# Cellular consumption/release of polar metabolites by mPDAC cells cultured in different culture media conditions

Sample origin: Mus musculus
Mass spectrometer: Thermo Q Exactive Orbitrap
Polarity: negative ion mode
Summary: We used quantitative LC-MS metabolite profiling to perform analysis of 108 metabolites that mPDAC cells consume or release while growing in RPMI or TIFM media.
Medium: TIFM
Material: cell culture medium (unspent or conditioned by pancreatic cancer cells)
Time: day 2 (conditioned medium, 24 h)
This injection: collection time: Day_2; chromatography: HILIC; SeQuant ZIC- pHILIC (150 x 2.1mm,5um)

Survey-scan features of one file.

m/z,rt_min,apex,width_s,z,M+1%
151.057,10.37,2.8e5,9,-,-
151.070,10.37,2.6e5,12,-,-
84.010,10.39,3.3e6,18,-,-
130.052,10.39,4.3e5,9,-,-
147.044,10.39,2.8e5,12,-,-
146.047,10.41,8.7e7,14,1,5
151.064,10.41,4.1e7,14,1,0
174.042,10.41,2.0e7,11,1,6
128.036,10.41,3.7e6,6,1,4
150.060,10.41,1.2e6,14,-,-
244.061,10.41,1.2e6,12,1,9
180.992,10.41,3.6e5,11,-,-
102.057,10.41,3.4e5,25,-,-
168.029,10.41,2.9e5,15,-,-
194.050,10.42,2.4e6,12,-,-
133.053,10.42,1.3e6,16,-,-
293.101,10.42,3.2e5,11,1,17
298.118,10.42,2.8e5,11,-,-
315.083,10.42,2.5e5,11,-,-
131.084,10.46,3.8e5,13,-,-
300.051,10.46,3.3e5,24,-,-
174.090,10.48,1.4e6,13,1,8
180.110,10.48,3.7e5,13,-,-
152.048,10.50,5.7e6,13,-,-
136.045,10.54,3.6e7,5,-,-
132.031,10.54,2.8e7,5,-,-
160.063,10.58,3.5e5,12,-,-
76.971,10.58,3.1e5,25,-,-
132.026,10.58,3.0e5,9,-,-
84.010,10.60,3.0e6,7,-,-
119.018,10.60,2.6e5,14,-,-
136.045,10.62,4.6e7,9,-,-
132.031,10.62,3.6e7,11,1,4
135.041,10.62,1.1e6,14,-,-
76.040,10.62,7.2e5,6,-,-
291.065,10.62,3.1e5,11,-,-
138.049,10.64,3.2e5,14,-,-
115.004,10.66,2.4e5,13,-,-
121.034,10.68,8.7e6,12,-,-
136.050,10.68,3.0e5,15,-,-
120.030,10.68,3.0e5,12,-,-
132.036,10.68,2.4e5,15,-,-
94.981,10.70,1.3e7,17,1,0
104.000,10.70,1.3e6,32,-,-
305.998,10.70,6.1e5,18,-,-
191.021,10.70,4.8e5,33,-,-
84.010,10.72,3.2e6,17,-,-
310.011,10.72,8.6e5,17,-,-
85.030,10.72,6.6e5,6,1,5
95.981,10.72,5.7e5,39,-,-
173.039,10.72,2.4e5,8,-,-
129.020,10.76,9.1e6,13,1,5
90.019,10.78,5.4e5,11,-,-
181.046,10.80,7.9e6,12,1,0
175.026,10.80,1.7e6,12,1,7
210.030,10.80,1.4e6,12,1,5
146.047,10.82,3.4e6,11,-,-
96.978,10.82,3.8e5,86,-,-
180.043,10.82,2.7e5,12,-,-
117.020,10.86,1.6e7,8,1,4
147.031,10.86,1.6e7,11,1,5
112.053,10.88,1.5e6,27,-,-
73.030,10.88,3.5e5,12,-,-
94.981,10.98,1.3e7,20,-,-
172.959,10.98,6.7e6,13,-,-
232.927,10.98,7.4e5,11,-,-
173.959,10.98,6.5e5,12,1,13
154.949,10.98,4.6e5,11,-,-
174.956,10.98,3.9e5,13,-,-
76.971,10.98,3.3e5,6,-,-
101.025,10.98,2.5e5,5,-,-
100.986,11.00,4.7e5,109,-,-
235.955,11.00,4.2e5,19,-,-
208.936,11.00,3.6e5,12,-,-
145.015,11.02,1.0e7,5,-,-
95.981,11.04,5.8e5,11,-,-
98.968,11.08,4.8e5,19,-,-
105.039,11.08,2.6e5,7,-,-
145.015,11.10,2.4e7,7,1,5
150.032,11.10,4.8e6,8,-,-
84.010,11.10,3.0e6,13,-,-
101.025,11.10,1.8e6,8,1,3
318.982,11.10,6.6e5,7,1,8
239.018,11.10,6.3e5,12,1,7
247.033,11.10,4.8e5,11,-,-
164.040,11.10,2.6e5,10,1,15
160.026,11.10,2.4e5,10,1,8
104.000,11.12,1.2e6,25,-,-
229.014,11.14,1.2e6,8,1,4
252.926,11.14,4.7e5,5,-,-
140.013,11.16,7.1e6,12,1,2
96.970,11.16,7.0e6,5,-,-
242.993,11.16,2.6e5,6,-,-
326.991,11.18,5.6e5,6,-,-
237.991,11.20,4.3e5,11,-,-
334.882,11.20,3.6e5,29,-,-
196.896,11.24,3.0e5,14,-,-
133.015,11.26,3.8e6,4,-,-
78.960,11.26,1.7e6,13,-,-
96.970,11.28,3.1e7,8,1,0
194.948,11.28,1.4e7,11,1,0
292.926,11.28,7.3e6,11,1,1
84.010,11.28,3.5e6,19,-,-
176.937,11.28,2.7e6,11,-,-
488.881,11.28,3.8e5,11,-,-
137.029,11.30,2.7e6,4,-,-
390.904,11.30,1.5e6,11,-,-
512.826,11.30,4.4e5,11,1,7
610.806,11.30,3.9e5,11,1,5
134.019,11.34,2.3e6,5,-,-
228.085,11.34,2.6e5,12,-,-
412.886,11.38,2.6e5,19,-,-
230.993,11.40,2.2e6,14,-,-
133.020,11.40,7.0e5,12,-,-
235.006,11.42,3.1e5,16,-,-
133.015,11.44,1.5e8,10,1,4
137.029,11.44,2.3e7,10,-,-
275.024,11.44,7.7e5,8,1,7
119.018,11.44,7.2e5,12,-,-
136.025,11.44,5.9e5,13,-,-
279.037,11.44,2.4e5,8,-,-
115.005,11.46,5.1e6,12,1,4
71.014,11.46,3.4e5,12,-,-
259.024,11.50,6.6e5,22,-,-
179.058,11.54,4.8e6,14,1,7
321.066,11.54,3.8e5,10,1,10
128.036,11.56,1.5e6,63,-,-
289.035,11.56,3.8e5,13,-,-
112.053,11.58,1.2e6,31,-,-
316.957,11.58,2.9e5,14,-,-
277.035,11.60,5.4e5,11,1,8
254.915,11.62,1.4e6,18,-,-
84.010,11.64,2.7e6,21,-,-
314.883,11.64,5.1e5,16,-,-
314.968,11.64,4.2e5,28,-,-
94.981,11.66,5.0e6,5,-,-
174.948,11.76,1.9e6,22,-,-
252.926,11.76,1.8e6,39,-,-
236.990,11.76,4.6e5,35,-,-
234.916,11.76,4.0e5,41,-,-
152.988,11.76,2.8e5,12,-,-
330.904,11.78,7.6e5,38,-,-
348.915,11.78,7.6e5,38,1,16
312.894,11.78,3.5e5,40,-,-
426.893,11.78,3.3e5,39,-,-
270.937,11.78,3.2e5,39,-,-
96.970,11.84,3.2e6,25,-,-
94.981,11.86,5.7e6,6,-,-
104.000,11.88,9.2e5,70,-,-
262.965,11.88,5.6e5,21,-,-
94.981,11.92,6.1e6,10,-,-
84.010,11.92,2.6e6,39,-,-
112.053,11.92,1.7e6,49,-,-
132.031,11.92,4.9e5,19,-,-
187.997,11.92,2.9e5,19,-,-
425.084,11.94,1.3e6,15,1,14
175.038,11.94,1.1e6,13,1,6
337.003,11.94,3.0e5,16,-,-
184.987,11.96,3.4e6,21,1,3
259.024,11.96,2.2e6,13,1,6
340.943,11.98,2.7e5,22,-,-
366.940,12.00,2.5e5,13,1,11
432.991,12.02,3.6e5,17,1,15
98.968,12.06,3.3e5,46,-,-
136.045,12.10,2.4e5,41,-,-
172.959,12.24,3.0e6,29,-,-
232.927,12.24,4.1e5,33,-,-
173.959,12.24,3.0e5,34,1,13
208.936,12.24,2.6e5,16,-,-
94.981,12.32,7.1e6,6,-,-
94.981,12.36,7.3e6,11,-,-
166.976,12.39,7.0e6,13,1,3
244.954,12.39,1.9e6,13,1,1
78.960,12.39,7.4e5,13,-,-
340.943,12.39,3.8e5,16,1,12
199.971,12.39,3.5e5,17,-,-
418.921,12.39,2.5e5,15,-,-
322.933,12.41,7.0e5,13,-,-
611.152,12.43,8.2e5,13,1,27
305.071,12.43,4.4e5,16,-,-
84.010,12.53,2.2e6,16,-,-
94.981,12.55,7.9e6,12,-,-
310.905,12.55,3.1e5,28,-,-
172.959,12.57,3.0e6,6,-,-
194.908,12.57,4.3e5,57,-,-
111.010,12.61,3.4e5,4,-,-
270.927,12.63,6.3e5,7,-,-
129.020,12.65,1.7e6,5,-,-
372.974,12.69,2.3e6,13,1,13
371.977,12.69,5.7e5,12,-,-
294.996,12.71,2.7e6,17,-,-
293.999,12.71,7.5e5,16,-,-
96.961,12.73,1.7e6,5,-,-
194.929,12.73,1.5e6,7,-,-
288.989,12.73,1.1e6,8,-,-
129.020,12.75,5.3e6,12,1,5
85.030,12.75,6.6e5,11,-,-
87.009,12.75,5.2e5,10,-,-
173.010,12.77,2.1e7,13,1,6
191.033,12.77,3.3e5,20,-,-
111.010,12.79,2.6e6,18,1,7
191.028,12.79,8.6e5,16,-,-
179.031,12.79,5.1e5,11,-,-
94.981,12.81,8.7e6,19,-,-
87.009,12.81,5.8e5,5,-,-
98.968,12.81,3.3e5,116,-,-
191.021,12.83,1.6e8,20,1,7
197.041,12.83,5.1e6,19,-,-
190.997,12.87,2.9e5,10,-,-
131.083,12.93,5.9e5,6,-,-
94.981,12.95,9.4e6,13,-,-
212.061,12.95,9.4e5,12,-,-
112.053,13.05,5.5e5,37,-,-
131.084,13.07,1.3e6,13,1,5
94.981,13.13,1.0e7,10,-,-
95.981,13.13,4.3e5,81,-,-
76.971,13.21,2.5e5,7,-,-
94.981,13.25,9.8e6,8,-,-
100.986,13.27,4.9e5,48,-,-
95.981,13.27,4.4e5,8,-,-
94.981,13.29,9.2e6,5,-,-
104.000,13.39,4.8e5,21,-,-
249.027,13.41,3.3e5,13,1,9
94.981,13.53,9.2e6,6,-,-
129.020,13.55,4.1e5,15,-,-
179.031,13.55,3.2e5,12,-,-
94.981,13.57,9.3e6,17,-,-
96.970,13.57,1.1e6,7,-,-
134.037,13.57,3.0e5,13,-,-
76.971,13.57,2.6e5,23,-,-
84.010,13.67,1.6e6,12,-,-
100.986,13.87,4.7e5,18,-,-
128.036,13.87,4.4e5,17,-,-
104.000,13.89,4.6e5,22,-,-
95.981,13.93,4.6e5,40,-,-
94.981,14.01,1.0e7,24,1,0
84.010,14.01,1.9e6,17,-,-
96.971,14.01,1.1e6,168,-,-
76.971,14.01,2.9e5,11,-,-
145.099,14.12,8.3e5,18,1,7
104.000,14.12,4.6e5,34,-,-
94.981,14.14,1.0e7,12,-,-
100.986,14.16,4.7e5,7,-,-
76.971,14.18,2.8e5,11,-,-
84.010,14.26,1.4e6,13,-,-
76.971,14.30,2.9e5,17,-,-
94.981,14.40,1.0e7,16,-,-
95.981,14.40,4.7e5,6,-,-
116.929,14.46,7.8e5,22,-,-
95.981,14.50,4.7e5,10,-,-
116.929,14.56,1.0e6,6,-,-
94.981,14.58,1.0e7,17,1,0
100.986,14.58,4.3e5,6,-,-
76.971,14.60,3.2e5,5,-,-
100.987,14.62,4.6e5,5,-,-
179.126,14.64,2.3e6,20,-,-
100.986,14.70,4.4e5,8,-,-
95.981,14.72,5.1e5,21,-,-
104.000,14.72,4.2e5,28,-,-
76.971,14.72,3.1e5,14,-,-
84.010,14.74,1.7e6,18,-,-
128.036,14.74,3.7e5,57,-,-
98.968,14.78,2.7e5,57,-,-
100.986,14.82,5.1e5,8,-,-
96.978,14.86,3.2e5,194,-,-
94.981,14.88,1.1e7,18,-,-
84.010,15.06,1.5e6,7,-,-
95.981,15.08,4.0e5,6,-,-
94.981,15.20,1.0e7,17,-,-
84.010,15.24,1.5e6,27,-,-
192.913,15.24,3.2e5,62,-,-
76.971,15.24,2.8e5,18,-,-
196.905,15.24,2.7e5,62,-,-
116.929,15.26,2.4e6,69,-,-
273.885,15.26,2.7e5,56,-,-
194.907,15.36,6.8e6,67,-,-
272.885,15.36,1.3e6,63,-,-
195.907,15.36,1.1e6,65,1,9
94.981,15.38,1.1e7,12,-,-
95.981,15.38,4.7e5,38,-,-
350.864,15.38,2.5e5,61,-,-
100.986,15.44,5.3e5,11,-,-
100.987,15.50,4.5e5,5,-,-
76.971,15.54,2.7e5,10,-,-
94.981,15.64,1.1e7,17,-,-
84.010,15.64,1.4e6,34,-,-
76.971,15.77,3.0e5,16,-,-
100.986,15.79,4.7e5,13,-,-
116.929,15.85,1.2e6,9,-,-
95.981,15.91,4.6e5,16,-,-
100.986,15.93,5.0e5,9,-,-
76.971,15.99,2.6e5,7,-,-
94.981,16.05,1.1e7,28,-,-
100.986,16.07,4.7e5,7,-,-
116.929,16.09,8.9e5,21,-,-
100.986,16.21,4.8e5,18,-,-
84.010,16.23,1.3e6,7,-,-
95.981,16.27,4.4e5,9,-,-
95.981,16.37,4.3e5,9,-,-
